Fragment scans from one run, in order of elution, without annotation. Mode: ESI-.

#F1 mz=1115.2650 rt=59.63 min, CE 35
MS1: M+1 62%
[1028.1816, 999]  [1072.0657, 306]  [1027.3241, 165]  [1029.8159, 77]  [1098.2068, 22]

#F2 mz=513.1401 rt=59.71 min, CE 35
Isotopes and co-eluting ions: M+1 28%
[349.1337, 999]  [162.9786, 563]  [367.0997, 540]  [469.2734, 240]  [211.0551, 26]

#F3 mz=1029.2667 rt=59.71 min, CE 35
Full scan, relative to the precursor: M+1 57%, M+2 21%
[985.3154, 999]  [984.6072, 62]  [291.1433, 39]  [658.9813, 39]  [325.1562, 23]

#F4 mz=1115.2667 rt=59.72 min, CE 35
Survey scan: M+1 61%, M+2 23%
[1028.1792, 999]  [1072.0178, 391]  [1027.5227, 177]  [1030.0009, 28]

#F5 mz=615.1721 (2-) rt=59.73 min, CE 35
[471.1492, 999]  [469.2038, 918]  [761.1409, 322]  [427.2299, 315]  [542.2521, 220]  [717.2747, 173]  [553.2390, 169]  [564.2786, 160]  [325.2740, 157]  [584.1666, 152]  [513.2856, 140]  [543.2224, 130]  [307.1583, 124]  [597.3876, 117]  [451.1314, 113]  [571.1911, 109]  [1067.1555, 84]  [291.2149, 79]  [349.1582, 79]  [425.1883, 76]  [509.2537, 60]  [596.4650, 58]

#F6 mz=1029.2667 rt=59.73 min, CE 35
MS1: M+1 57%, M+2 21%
[986.1287, 999]  [985.2217, 225]  [944.1326, 30]  [703.5266, 27]  [325.0439, 21]

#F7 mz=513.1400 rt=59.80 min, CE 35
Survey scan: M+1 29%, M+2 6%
[349.1209, 999]  [367.0914, 564]  [163.1056, 492]  [469.1521, 220]

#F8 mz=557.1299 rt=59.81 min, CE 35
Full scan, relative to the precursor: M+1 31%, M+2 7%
[513.1275, 999]

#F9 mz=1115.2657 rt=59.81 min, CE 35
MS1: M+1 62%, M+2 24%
[1028.2333, 999]  [1027.5780, 429]  [1072.0400, 276]  [1030.2073, 47]  [1070.9386, 41]  [986.2594, 35]  [1029.5186, 29]  [864.2560, 23]

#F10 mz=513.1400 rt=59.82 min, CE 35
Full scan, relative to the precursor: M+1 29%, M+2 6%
[350.2277, 999]  [349.1606, 746]  [163.0528, 593]  [368.1564, 517]  [470.2037, 404]  [367.0833, 398]  [164.1102, 283]  [469.1588, 62]  [491.9584, 36]  [308.0878, 22]  [291.3443, 20]

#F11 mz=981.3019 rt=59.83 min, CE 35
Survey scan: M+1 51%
[894.4833, 999]  [853.3563, 491]  [921.1447, 423]  [435.3103, 407]  [434.5195, 303]  [673.1375, 270]  [934.7673, 269]  [307.2388, 193]  [936.5585, 180]  [836.5679, 135]  [595.1851, 124]  [919.7108, 112]  [789.3745, 112]  [835.5223, 79]

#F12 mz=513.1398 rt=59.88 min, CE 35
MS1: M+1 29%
[349.1375, 999]  [367.1914, 598]  [163.1127, 531]  [469.2466, 246]

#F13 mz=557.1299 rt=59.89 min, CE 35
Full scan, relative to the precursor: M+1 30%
[513.1258, 999]

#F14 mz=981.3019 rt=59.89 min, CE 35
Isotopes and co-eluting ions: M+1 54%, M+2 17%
[937.3713, 999]  [363.3468, 738]  [894.4309, 548]  [895.0594, 350]  [545.4180, 330]  [435.3638, 287]  [951.3628, 218]  [461.3827, 218]  [963.3934, 206]  [443.2697, 189]  [705.1979, 189]  [787.0986, 161]  [663.5894, 160]

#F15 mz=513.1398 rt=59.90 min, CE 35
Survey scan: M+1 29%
[350.1188, 999]  [349.1052, 897]  [162.9845, 701]  [368.1299, 580]  [367.0516, 464]  [470.1987, 364]  [164.0966, 311]  [469.3848, 154]  [491.9167, 35]  [496.2302, 31]  [291.1238, 25]  [308.0919, 22]

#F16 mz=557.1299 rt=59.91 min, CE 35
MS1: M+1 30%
[513.1589, 999]  [514.1824, 137]

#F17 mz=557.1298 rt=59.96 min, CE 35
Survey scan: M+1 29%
[513.1158, 999]

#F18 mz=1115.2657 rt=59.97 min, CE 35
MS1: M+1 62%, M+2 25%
[1027.1274, 999]  [1071.0527, 177]  [985.1851, 46]  [1028.9946, 35]

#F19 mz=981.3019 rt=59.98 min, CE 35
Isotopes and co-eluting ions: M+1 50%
[634.8966, 999]  [850.4088, 733]  [435.3325, 701]  [909.7290, 683]  [477.4332, 669]  [587.3964, 622]  [962.6891, 505]  [818.7430, 493]  [951.2144, 399]  [861.8496, 386]  [706.7460, 384]  [963.4233, 383]  [945.3380, 340]  [508.8694, 304]  [434.3200, 244]  [906.2930, 244]  [748.5924, 163]

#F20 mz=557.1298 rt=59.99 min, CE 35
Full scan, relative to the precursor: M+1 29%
[513.1221, 999]  [514.2110, 232]

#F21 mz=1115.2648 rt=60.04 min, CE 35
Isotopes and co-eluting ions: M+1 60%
[1027.1851, 999]  [1071.0178, 151]  [1028.9133, 36]  [985.2073, 24]

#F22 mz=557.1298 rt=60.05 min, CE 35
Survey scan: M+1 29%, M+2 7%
[513.1220, 999]  [514.2247, 368]

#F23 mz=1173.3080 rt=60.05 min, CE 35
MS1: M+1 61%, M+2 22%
[1129.1305, 999]  [1111.1095, 25]  [1087.2843, 24]  [965.2629, 24]

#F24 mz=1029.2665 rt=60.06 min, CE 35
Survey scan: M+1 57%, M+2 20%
[986.2465, 999]  [985.3796, 311]

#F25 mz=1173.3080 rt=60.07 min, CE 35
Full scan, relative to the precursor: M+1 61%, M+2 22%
[1130.1299, 999]  [966.0992, 20]

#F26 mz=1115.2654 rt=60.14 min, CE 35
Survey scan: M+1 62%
[1027.1147, 999]  [1070.9036, 189]  [985.2046, 35]  [1028.9343, 32]

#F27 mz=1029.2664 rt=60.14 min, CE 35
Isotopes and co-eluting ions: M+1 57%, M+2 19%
[985.1805, 999]  [821.2339, 22]

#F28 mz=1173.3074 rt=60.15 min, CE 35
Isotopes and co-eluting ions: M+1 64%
[1129.2446, 999]  [1087.0939, 29]  [965.2228, 25]

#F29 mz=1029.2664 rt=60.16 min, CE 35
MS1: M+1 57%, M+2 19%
[986.2992, 999]  [985.6216, 414]  [822.0802, 28]

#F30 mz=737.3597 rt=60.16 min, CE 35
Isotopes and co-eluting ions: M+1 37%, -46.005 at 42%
[589.1877, 999]  [693.2863, 618]  [695.2491, 440]  [588.0613, 374]  [719.4052, 322]  [587.0278, 290]  [691.2453, 265]  [677.1247, 206]  [269.1141, 162]  [714.8193, 132]  [649.2117, 112]  [694.3155, 102]  [431.2370, 93]  [353.0009, 82]  [629.4691, 77]  [672.2675, 73]  [663.1700, 72]  [571.4584, 70]  [716.7547, 68]  [424.4075, 67]  [641.1154, 62]  [631.3314, 61]

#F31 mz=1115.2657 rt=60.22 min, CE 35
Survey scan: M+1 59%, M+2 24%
[1028.1964, 999]  [1027.1016, 406]  [1071.9363, 242]  [1070.8984, 58]  [1029.9080, 54]  [986.2239, 29]

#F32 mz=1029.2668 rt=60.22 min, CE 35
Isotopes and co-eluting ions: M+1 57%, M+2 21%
[985.1573, 999]  [821.1848, 24]

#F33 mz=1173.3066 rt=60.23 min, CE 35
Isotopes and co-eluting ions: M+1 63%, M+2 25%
[1129.1755, 999]  [965.2021, 23]  [1087.0674, 20]

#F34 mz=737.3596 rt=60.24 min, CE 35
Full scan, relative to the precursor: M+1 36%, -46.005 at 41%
[589.2926, 999]  [695.1361, 893]  [588.6492, 755]  [693.1711, 583]  [719.1625, 375]  [691.3834, 354]  [587.2056, 272]  [677.1712, 250]  [575.1784, 149]  [605.3901, 125]  [656.4370, 103]  [715.2615, 102]  [649.2197, 86]  [606.1930, 79]  [443.3198, 77]  [557.4894, 76]  [647.0373, 75]  [617.5148, 58]  [325.2814, 57]  [701.4979, 55]  [580.0397, 55]  [676.5370, 55]

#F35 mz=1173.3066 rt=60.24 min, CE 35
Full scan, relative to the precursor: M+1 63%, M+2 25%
[1130.0935, 999]  [1088.0468, 30]  [469.1551, 22]

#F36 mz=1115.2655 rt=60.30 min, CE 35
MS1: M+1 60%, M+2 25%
[1027.0940, 999]  [1028.1638, 734]  [1070.9563, 229]  [1072.0034, 209]  [1029.2710, 37]  [985.2328, 37]  [986.2549, 26]

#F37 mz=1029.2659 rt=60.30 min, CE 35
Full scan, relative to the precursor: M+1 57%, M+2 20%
[985.1570, 999]  [821.2233, 32]

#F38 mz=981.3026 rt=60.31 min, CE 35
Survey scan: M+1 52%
[937.3131, 999]  [949.8148, 336]  [621.0724, 257]  [809.2939, 252]  [710.5073, 242]  [524.9460, 199]  [963.5028, 193]  [919.4873, 185]  [787.0155, 162]  [878.5898, 162]  [952.9126, 139]  [545.2211, 139]  [869.4866, 131]  [966.0312, 131]  [492.7759, 114]  [539.4802, 109]  [893.1851, 108]  [757.1284, 108]  [716.8167, 100]  [927.3429, 93]  [587.5525, 85]  [543.3075, 85]

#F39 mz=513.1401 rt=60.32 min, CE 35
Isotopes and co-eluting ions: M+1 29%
[349.1560, 999]  [367.2260, 626]  [469.1218, 607]  [162.9655, 466]  [409.2582, 435]  [291.1686, 48]  [307.2200, 47]  [491.1868, 33]  [211.1055, 32]  [494.3952, 26]  [427.2764, 24]  [495.1771, 24]  [289.1535, 23]

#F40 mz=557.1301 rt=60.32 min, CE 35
[513.1619, 999]  [471.2168, 23]

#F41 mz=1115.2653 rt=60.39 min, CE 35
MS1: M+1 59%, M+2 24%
[1028.2151, 999]  [1027.3074, 305]  [1072.0101, 196]  [1071.2598, 104]  [1029.9806, 38]  [1029.1903, 26]

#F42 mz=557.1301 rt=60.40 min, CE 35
[513.1689, 999]  [471.2578, 35]  [535.0676, 30]

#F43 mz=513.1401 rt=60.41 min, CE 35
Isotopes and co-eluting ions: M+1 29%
[349.1860, 999]  [469.1824, 571]  [367.0984, 541]  [409.1594, 524]  [162.9681, 436]  [307.1924, 87]  [291.1466, 63]  [491.2403, 54]  [427.2115, 54]  [494.2785, 47]  [495.2480, 47]  [289.1282, 40]  [211.0587, 30]  [325.1640, 25]  [187.1172, 24]  [265.2236, 21]

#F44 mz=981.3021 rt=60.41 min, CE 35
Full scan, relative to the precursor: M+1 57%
[937.3142, 999]  [513.2567, 983]  [935.2690, 838]  [942.8121, 586]  [945.4272, 573]  [545.4607, 475]  [309.1913, 472]  [819.4978, 444]  [769.6804, 391]  [673.5026, 372]  [523.8203, 362]  [809.3169, 272]  [732.1225, 271]  [562.4437, 266]  [674.1328, 255]  [916.8932, 253]  [863.8849, 218]  [365.2031, 204]  [655.1953, 204]  [918.7684, 187]  [672.7817, 187]  [837.6510, 170]

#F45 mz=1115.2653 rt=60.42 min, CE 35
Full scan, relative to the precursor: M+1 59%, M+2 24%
[1029.1448, 999]  [1073.0286, 158]  [1028.1772, 98]  [1072.4045, 98]  [1027.2905, 50]  [1098.9343, 36]  [987.2458, 32]  [449.0871, 20]

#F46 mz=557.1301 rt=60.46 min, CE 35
[513.1271, 999]  [535.1312, 55]  [471.3058, 27]

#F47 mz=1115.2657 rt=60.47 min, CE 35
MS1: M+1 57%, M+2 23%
[1029.1323, 999]  [1072.9720, 202]  [1028.1653, 99]  [1030.9620, 53]  [1027.1500, 34]  [449.1166, 24]  [864.5730, 21]

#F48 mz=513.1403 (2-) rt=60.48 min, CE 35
[349.1525, 999]  [367.1854, 566]  [469.2095, 499]  [163.0942, 459]  [409.2602, 377]  [291.1662, 203]  [491.1589, 83]  [771.2344, 83]  [211.0975, 69]  [307.1511, 38]  [329.0899, 36]  [187.1163, 32]  [325.2452, 32]  [289.0905, 30]  [427.1846, 29]  [863.1511, 27]  [381.2330, 27]  [495.2125, 26]  [881.2373, 24]  [217.1432, 23]  [305.9596, 20]

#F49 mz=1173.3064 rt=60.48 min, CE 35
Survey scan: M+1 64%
[1130.1753, 999]  [1087.8660, 51]  [469.9968, 29]  [1156.2362, 21]

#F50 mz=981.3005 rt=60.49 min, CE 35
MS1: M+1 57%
[963.4507, 999]  [837.4427, 404]  [424.3544, 275]  [791.4554, 181]  [893.4954, 177]  [545.1973, 176]  [660.8927, 170]  [715.4230, 164]  [414.8963, 137]  [805.2637, 137]  [895.5420, 135]  [769.4274, 124]  [324.9352, 124]  [937.3583, 121]  [309.2651, 98]  [616.6776, 85]  [775.6041, 85]  [958.8247, 85]  [655.0642, 84]  [945.1770, 72]  [461.1065, 72]

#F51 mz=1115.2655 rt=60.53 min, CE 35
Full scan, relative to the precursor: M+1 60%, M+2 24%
[1027.3104, 999]  [1070.9097, 219]  [1026.6837, 137]  [1028.8668, 61]  [985.0745, 44]  [863.0798, 22]

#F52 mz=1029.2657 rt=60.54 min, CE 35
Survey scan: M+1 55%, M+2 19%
[986.1490, 999]  [985.1680, 368]  [944.2445, 27]  [821.2245, 22]

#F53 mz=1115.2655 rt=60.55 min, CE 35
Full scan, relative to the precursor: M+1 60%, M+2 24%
[1029.1406, 999]  [1028.3301, 361]  [1073.0358, 268]  [1027.3326, 99]  [1072.1367, 72]  [987.0085, 72]  [1029.9132, 48]  [1030.8079, 42]  [985.3499, 30]

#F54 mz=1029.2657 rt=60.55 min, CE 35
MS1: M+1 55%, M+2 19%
[987.1956, 999]  [986.5510, 193]  [1012.7983, 21]

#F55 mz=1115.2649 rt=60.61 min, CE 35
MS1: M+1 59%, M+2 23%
[1027.1127, 999]  [1071.0889, 140]  [1029.0461, 53]  [1070.4717, 49]  [863.2201, 23]

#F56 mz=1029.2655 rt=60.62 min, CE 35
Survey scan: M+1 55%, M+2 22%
[986.1576, 999]  [985.2542, 605]  [822.3375, 24]

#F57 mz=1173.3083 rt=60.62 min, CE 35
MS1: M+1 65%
[1129.1545, 999]  [717.1841, 43]  [761.2150, 41]  [998.9744, 23]  [1086.7473, 21]  [469.0842, 20]

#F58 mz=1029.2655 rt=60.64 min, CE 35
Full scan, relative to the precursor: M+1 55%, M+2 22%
[987.1699, 999]  [986.0840, 138]  [1013.2542, 45]  [945.3688, 23]

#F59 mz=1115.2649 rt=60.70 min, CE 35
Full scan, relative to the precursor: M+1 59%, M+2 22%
[1027.1398, 999]  [1070.9517, 249]  [985.0693, 38]  [1029.0518, 37]

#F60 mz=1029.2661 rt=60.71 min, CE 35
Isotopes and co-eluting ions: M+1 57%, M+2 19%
[985.0979, 999]  [821.1936, 26]

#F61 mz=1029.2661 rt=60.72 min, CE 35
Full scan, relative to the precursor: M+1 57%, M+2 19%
[986.1855, 999]  [985.1637, 435]

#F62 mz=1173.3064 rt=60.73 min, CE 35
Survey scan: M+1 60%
[1129.1445, 999]  [717.3403, 79]  [761.1567, 62]  [965.3196, 29]  [469.3044, 23]  [1129.8201, 22]  [1086.9851, 21]  [1111.1115, 21]

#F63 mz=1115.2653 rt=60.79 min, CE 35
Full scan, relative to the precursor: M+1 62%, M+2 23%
[1028.2504, 999]  [1071.7570, 423]  [1027.4360, 201]  [1030.0366, 70]  [985.9993, 26]  [985.2915, 21]  [1100.9253, 20]

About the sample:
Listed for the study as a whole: Petroselinum crispum, blank sample
MS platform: LTQ-FT (Thermo Fisher Scientific)
Sample: cultivar: Paramount; treatment: greenhouse grown, 34S labeled; organism: Petroselinum crispum; tissue: shoot
Title: LC-MS analysis of parsley
